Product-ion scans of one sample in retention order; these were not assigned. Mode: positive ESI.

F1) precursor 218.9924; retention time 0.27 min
92.023/542
98.979/627
99.094/864
127.955/695
128.027/814
130.055/746
132.910/492
140.074/932
141.003/542
142.121/848
145.020/1000
149.062/627
151.994/610
155.116/712
159.991/559
173.039/577
175.071/695
175.972/848
177.014/593
189.033/949
192.005/526
197.034/864
200.020/678
200.045/593
203.048/983
204.027/458
210.032/1000
217.101/509

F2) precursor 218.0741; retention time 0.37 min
78.112/934
101.061/655
104.068/98
125.967/606
142.005/950
152.063/918
155.019/1000
159.092/705
161.131/229
170.052/721
171.016/574
172.119/98
173.159/590
174.992/541
176.123/787
179.109/738
184.124/557
188.046/361
195.019/525
195.178/950
198.155/541
201.060/443
203.096/672
216.111/459
216.138/410
216.199/721

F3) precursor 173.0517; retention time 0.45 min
104.076/807
120.020/790
127.110/645
128.025/645
128.950/597
152.906/1000
155.977/371

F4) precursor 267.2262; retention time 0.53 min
109.105/393
113.001/375
115.967/339
131.008/1000
145.104/411
148.034/241
148.085/438
177.110/357
197.011/500
197.154/214
201.057/259
202.892/473
205.055/366
205.195/339
207.060/339
216.047/330
227.239/348
229.223/411
247.240/277
253.066/357

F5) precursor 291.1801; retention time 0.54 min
102.095/170
132.112/132
140.105/132
142.124/120
146.115/44
160.057/99
160.135/1000
161.136/129
162.108/50
165.879/50
168.868/135
183.145/117
228.819/167
229.916/94
254.187/96
273.219/184
274.217/135
289.126/120
289.231/114

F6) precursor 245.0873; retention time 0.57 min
130.969/636
132.124/728
132.172/258
144.992/197
147.966/212
154.079/758
155.069/712
158.924/515
160.135/500
160.965/606
169.104/470
174.989/333
185.897/621
187.025/500
190.060/818
204.992/485
207.035/1000
207.095/440
226.025/273
226.993/273
227.041/288
229.120/546
230.992/864
243.236/667

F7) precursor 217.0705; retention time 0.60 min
100.949/589
107.084/507
110.069/534
113.071/589
117.075/466
127.039/521
133.001/452
151.149/534
159.967/767
162.083/917
167.982/685
171.081/452
174.987/562
176.937/562
181.120/397
192.999/1000
194.034/151
198.960/507
199.182/575
199.938/548
200.986/383
209.093/521
214.007/795
215.087/575
215.121/493
215.141/657
215.185/589

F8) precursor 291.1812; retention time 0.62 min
91.893/73
91.977/63
93.039/49
100.085/54
107.075/80
116.108/58
130.928/65
140.100/58
141.119/102
149.016/66
154.055/70
156.963/95
160.060/77
160.136/1000
161.140/75
221.036/68
234.072/60
235.139/51
249.932/68
253.186/71
265.021/49
272.160/73
273.216/287
274.218/104
275.215/54
285.985/48
289.136/56

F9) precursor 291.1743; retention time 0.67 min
137.977/182
142.126/146
160.057/156
160.137/1000
161.137/214
175.870/260
184.138/276
188.989/260
189.019/167
218.026/302
229.051/198
245.067/167
250.927/182
273.222/401
274.225/240
289.133/198

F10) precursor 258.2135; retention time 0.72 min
98.059/608
125.106/1000
173.967/667
202.770/294
207.940/687
218.949/628
219.026/804
219.937/824
239.144/863
256.069/1000
256.267/765

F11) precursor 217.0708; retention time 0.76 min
113.966/242
130.014/677
139.080/935
158.966/500
161.142/951
167.923/355
171.074/822
174.995/564
176.940/854
179.973/935
183.091/661
193.007/532
197.006/1000
198.046/468
198.907/661
215.115/500

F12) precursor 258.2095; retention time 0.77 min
120.026/711
142.962/596
170.057/1000
174.156/808
177.947/385
179.069/308
204.173/250
237.218/884

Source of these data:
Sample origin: Homo sapiens
Mass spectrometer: maXis
Run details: clinical group: healthy; extract: ethanol-water (1:1); method: electrospray ionization (positive), C18 reverse phase, maXis Impact; material: skin swab
Title: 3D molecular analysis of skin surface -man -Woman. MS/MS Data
